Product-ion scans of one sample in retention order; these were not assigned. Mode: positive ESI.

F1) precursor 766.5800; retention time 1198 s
706.6573 100
625.6254 94
184.0968 42
707.6162 41
705.7625 10
526.5107 4
586.6675 2
582.6961 1

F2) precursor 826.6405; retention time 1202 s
767.6172 100
768.7276 59
184.1073 24
809.1425 19
794.8654 13
279.2403 11
643.7815 9
462.4113 8
791.6896 8
766.5502 7
808.4456 7
634.3864 5
795.8575 5
794.1359 5
764.6312 5
684.5888 5
546.4719 4
589.6151 4
380.2556 4
595.3071 4
584.6323 4
726.7166 4

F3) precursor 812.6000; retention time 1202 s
184.0932 100
185.0687 16
752.6451 14
753.6539 6
186.0748 2
769.6487 2
751.7468 1
523.5508 1
529.4062 1
522.5832 1

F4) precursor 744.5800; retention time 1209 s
184.0433 100
185.0278 16
503.3699 4
186.0301 3
502.4346 2
504.4503 2
481.4360 1

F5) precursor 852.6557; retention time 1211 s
794.7133 100
793.7510 78
735.7579 30
834.8588 14
490.3293 14
792.6377 12
816.7777 12
791.8654 11
478.4660 8
835.6172 7
817.7520 7
806.9618 6
507.3528 5
820.5393 5
832.8113 5
734.6571 5
443.2775 5
822.8361 5
669.8477 5
184.0685 5
464.3499 4
489.4929 4

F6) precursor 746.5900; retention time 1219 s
184.0766 100
703.5499 80
185.0671 21
605.6238 13
746.5892 10
623.5428 7
386.2596 6
186.0372 6
481.2455 3
463.3329 2

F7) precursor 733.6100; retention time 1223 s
184.0717 100
185.0991 26
715.7283 20
186.1010 12

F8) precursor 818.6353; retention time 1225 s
760.7371 100
759.6799 24
184.1268 13
690.0121 4
758.9711 4
635.6824 3
677.7917 3
677.1718 2
578.6370 2
478.4149 2
580.3668 2
761.4021 2
526.4432 2
801.0452 2
801.7549 1
458.3891 1
653.1224 1
651.7155 1
529.4041 1

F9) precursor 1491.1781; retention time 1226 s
943.7300 100
760.6947 73
731.6833 51
774.6732 8
745.6879 3
863.8184 2
713.6987 2
914.8068 2
944.3384 1
1432.3219 1
884.7358 1

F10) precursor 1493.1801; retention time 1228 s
944.7875 100
943.7521 59
761.6861 57
945.8569 49
732.7097 47
760.6909 47
731.6862 37
762.7777 24
733.6804 14
775.7955 9
774.7673 4
746.7802 4
745.7463 3
776.8030 2
915.8215 2
864.9323 2
863.9083 2
865.8488 2
714.6899 1
1434.4060 1
1433.2461 1
885.7958 1

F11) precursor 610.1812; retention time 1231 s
355.0695 100
221.0842 29
285.0091 23
281.0506 18
299.0613 15
149.0447 15
400.9842 14
239.0945 11
415.0360 11
266.9987 8
418.9947 5
344.9762 4
147.0654 3
167.0551 2
225.0425 2
489.0547 2
326.9652 2
373.0795 1
268.9777 1
339.0386 1

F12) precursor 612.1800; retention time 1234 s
357.0672 100
355.0693 72
356.0701 53
221.0840 44
285.0090 34
149.0446 33
287.0061 21
281.0504 21
402.9817 20
299.0610 17
239.0944 17
286.0094 17
223.0803 14
222.0844 14
283.0477 13
266.9988 12
417.0348 12
301.0582 11
282.0505 9
300.0620 9
401.9843 8
400.9829 8

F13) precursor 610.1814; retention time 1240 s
355.0694 100
221.0840 34
285.0090 32
149.0446 19
281.0504 18
299.0612 18
400.9840 16
239.0945 13
266.9987 10
415.0361 10
418.9944 6
344.9758 5
147.0653 3
167.0550 3
326.9654 3
225.0427 3
489.0542 2
268.9773 1
339.0380 1

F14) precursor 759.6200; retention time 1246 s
184.0931 100
185.0954 28
741.7324 19
186.0640 10
740.9000 3

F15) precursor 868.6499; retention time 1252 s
810.7383 100
809.6666 19
808.8445 8
502.4731 4
584.5339 2
504.7108 2
683.7543 1
833.6863 1
588.7349 1

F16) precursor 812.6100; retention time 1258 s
184.0481 100
752.5796 70
751.6671 18
185.1229 9
753.6453 7
628.6147 6
627.5872 5
550.5193 3
793.6956 2
186.0886 1
520.4002 1
626.7114 1
668.6758 1

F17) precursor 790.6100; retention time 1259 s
184.0730 100
185.0766 39
186.0773 37
187.0807 7
124.9995 3

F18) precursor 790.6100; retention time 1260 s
184.0961 100
185.0570 39
186.0616 29
187.1206 5
526.4564 1

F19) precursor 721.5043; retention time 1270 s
184.0608 100
185.1474 19
597.6688 13
186.1793 7
663.4652 6
469.4569 6
703.7083 5
573.5880 4
575.5808 4
664.4171 3
596.9542 3
479.3998 3
662.6311 2
661.4283 2
521.6109 2
255.2550 2
644.7596 2
533.7673 2
607.2078 2
414.2267 2
645.4259 2
465.2473 2

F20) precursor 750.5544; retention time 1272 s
184.0910 100
625.7234 66
626.6302 40
185.1504 18
390.2755 14
392.3983 9
707.6327 9
364.2829 8
663.5242 7
706.7327 6
732.7547 6
387.4513 5
186.1707 4
651.6456 3
609.7137 3
603.7408 3
361.4020 3
359.4337 2
604.6612 2
731.9376 1
690.0670 1
620.5905 1

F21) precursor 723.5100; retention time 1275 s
664.5852 100
663.6438 49
599.6174 43
184.1216 37
705.7151 35
625.6702 32
598.6503 18
706.5975 17
185.0853 17
186.1097 16
593.4695 11
665.6151 10
704.8728 9
608.6494 7
679.5165 6
694.3250 6
481.4246 5
563.2599 5
577.6974 5
680.6190 5
649.6218 5
714.9055 4

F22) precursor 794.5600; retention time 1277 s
184.0730 100
653.5494 43
264.2680 13
735.5496 2
611.5573 2
124.9996 2
367.3203 2
132.1380 1
734.5448 1
610.5532 1
252.2681 1
526.3291 1
341.3047 1
614.6218 1
282.2787 1
632.6343 1

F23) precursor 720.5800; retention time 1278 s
184.0904 100
185.0993 21
186.1652 6
479.4551 4
480.5275 3
283.3127 2
482.4903 1
478.4562 1

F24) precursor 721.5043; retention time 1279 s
184.0728 100
185.0765 29
186.0772 21
187.0802 4
472.5393 3
146.9806 3
468.4764 2
222.1471 2
554.1754 2
630.6261 2
224.0309 2
136.1195 2
349.0438 2
152.8393 2
307.8495 2
230.0522 2

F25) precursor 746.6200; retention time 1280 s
184.1063 100
605.5726 24
604.6313 20
185.0179 9
727.6888 7
728.6811 6
603.6708 3
505.4614 1

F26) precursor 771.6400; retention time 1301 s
184.0951 100
630.6502 29
753.6653 13
711.6434 10
629.6429 5
712.7065 3
185.0692 2
710.7411 2

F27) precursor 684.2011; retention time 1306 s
341.0175 100
359.0279 97
355.0697 68
221.0843 50
149.0448 36
225.0428 35
429.0882 34
285.0092 27
281.0507 19
239.0947 18
400.9844 17
299.0614 17
266.9989 9
223.0633 7
475.0028 7
207.0321 7
147.0656 6
167.0552 6
418.9949 6
415.0360 4
324.9863 4
295.1026 2

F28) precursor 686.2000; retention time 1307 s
361.0257 100
359.0276 100
341.0171 96
343.0150 94
221.0841 82
357.0673 80
355.0693 76
149.0446 64
431.0862 64
360.0280 62
342.0175 58
225.0426 55
356.0701 44
429.0877 34
239.0946 29
430.0887 27
285.0091 26
281.0506 26
402.9815 25
299.0609 21
223.0790 21
222.0843 19

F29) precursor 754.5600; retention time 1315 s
393.3509 100
392.3632 72
394.3302 43
736.6957 31
735.6536 26
362.3323 26
361.3110 16
363.3241 13
613.6447 1
184.1233 1
695.6053 1

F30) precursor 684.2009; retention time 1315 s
341.0172 100
359.0276 96
355.0693 75
221.0839 51
429.0877 45
149.0446 34
225.0425 33
285.0089 22
281.0506 19
239.0944 18
400.9840 17
299.0612 16
266.9985 8
475.0020 8
207.0317 7
223.0630 7
147.0654 7
266.2836 5
418.9944 5
167.0551 5
415.0364 4
295.1002 3

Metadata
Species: Homo sapiens
Instrument: LTQ Velos ETD
Method: LC-MS/MS lipidomics, positive mode
Material: blood plasma
Dataset: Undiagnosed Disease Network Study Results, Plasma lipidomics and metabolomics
